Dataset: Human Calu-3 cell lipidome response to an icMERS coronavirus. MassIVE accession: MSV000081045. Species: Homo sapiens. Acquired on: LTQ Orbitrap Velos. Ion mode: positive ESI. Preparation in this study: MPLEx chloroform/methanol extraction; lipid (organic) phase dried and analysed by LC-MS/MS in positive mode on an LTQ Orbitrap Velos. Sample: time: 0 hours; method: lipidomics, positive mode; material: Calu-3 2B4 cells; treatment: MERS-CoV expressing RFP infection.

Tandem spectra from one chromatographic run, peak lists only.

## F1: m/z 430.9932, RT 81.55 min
++++ [over 50%]: [98.9839, 104.9921]
+++ [15 to 50%]: [311.2941, 208.9529, 210.9501, 343.0151]
++ [4 to 15%]: [361.0254, 312.2976, 342.0190, 360.0291, 320.9182, 341.0163, 149.0436, 364.8685]
+ [up to 4%]: [318.9199, 417.7278, 121.1016, 405.0708]

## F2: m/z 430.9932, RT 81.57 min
++++ [over 50%]: [321.0085, 413.4060, 311.2769, 349.0448, 343.0876, 318.9967]
+++ [15 to 50%]: [371.2004, 237.1143, 373.1861, 104.9964, 346.1232, 312.3508, 412.3195, 342.1641, 387.4425]
++ [4 to 15%]: [386.6777, 389.2723, 395.3334]

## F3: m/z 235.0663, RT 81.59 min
++++ [over 50%]: [193.0200]
+++ [15 to 50%]: [132.9627, 156.9990, 114.9520]
++ [4 to 15%]: [179.1067, 175.0095]
+ [up to 4%]: [108.9260, 188.1428, 116.9678, 128.9679, 130.9835]

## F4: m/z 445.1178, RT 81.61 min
++++ [over 50%]: [341.0167, 359.0278]
+++ [15 to 50%]: [371.2041, 149.0445, 195.0990]
++ [4 to 15%]: [181.0829, 253.1397, 239.1244, 259.0640, 255.1186, 385.2612, 388.2335, 311.1822, 183.0616, 245.9230, 313.1630, 278.7733, 147.0655]

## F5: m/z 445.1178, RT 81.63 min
++++ [over 50%]: [429.1073]
+++ [15 to 50%]: [427.4395, 436.9311]
++ [4 to 15%]: [385.1629, 428.3383, 371.2178, 340.9620, 387.2387, 426.4808, 311.1816]
+ [up to 4%]: [363.1449, 307.2086, 383.2600, 253.1407]

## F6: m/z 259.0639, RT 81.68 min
++++ [over 50%]: [216.9809, 241.1209]
+++ [15 to 50%]: [156.9000, 199.0465, 231.2118, 240.2471, 177.1424, 216.0707]
++ [4 to 15%]: [250.1767, 199.9219, 198.1234, 242.1398, 213.0779, 201.1318, 149.1289, 151.0306, 215.0044, 203.1343]

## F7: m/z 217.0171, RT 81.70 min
++++ [over 50%]: [156.9934]
+++ [15 to 50%]: [199.1313, 155.0511, 173.0517]
++ [4 to 15%]: [59.0614, 114.1168, 175.0854, 176.0527, 115.0405, 158.0210, 174.0388]
+ [up to 4%]: [111.0807, 198.1913, 143.0800, 161.2114, 147.1335, 129.0596]

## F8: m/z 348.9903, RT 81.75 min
++++ [over 50%]: [288.9825, 104.9920, 184.9852, 331.2522, 109.1010, 123.0803]
+++ [15 to 50%]: [291.1584, 136.0481, 330.6845, 261.1479, 291.6808, 180.0234, 97.1001, 97.0950, 173.2245]

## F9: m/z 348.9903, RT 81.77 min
++++ [over 50%]: [331.2528]
+++ [15 to 50%]: [289.0984, 267.0082, 291.2534]
++ [4 to 15%]: [233.1614, 305.2594, 330.3160, 332.2720, 313.2649, 303.2871, 247.1248, 261.2717, 340.7845, 287.3182, 306.2175, 123.0859, 151.1040, 340.1108]

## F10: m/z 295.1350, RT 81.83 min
++++ [over 50%]: [277.1720]
+++ [15 to 50%]: [237.1281, 235.0360, 178.9005]
++ [4 to 15%]: [278.1576, 221.1628, 249.2612, 207.0194, 259.2390, 177.1288, 251.0988, 252.1525, 267.2468, 151.0320, 137.0471, 239.1017, 123.0614, 236.1337]

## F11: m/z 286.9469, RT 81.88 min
++++ [over 50%]: [104.9919]
++ [4 to 15%]: [177.0670]

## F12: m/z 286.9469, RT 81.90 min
++++ [over 50%]: [104.9078, 269.1555]
++ [4 to 15%]: [229.0315, 227.1433, 205.0281, 268.1532, 245.1245, 243.9967, 270.1556, 228.1403, 177.1758, 226.1768, 241.1486]
+ [up to 4%]: [251.0891, 213.1376, 155.1146, 253.2592, 255.2930]
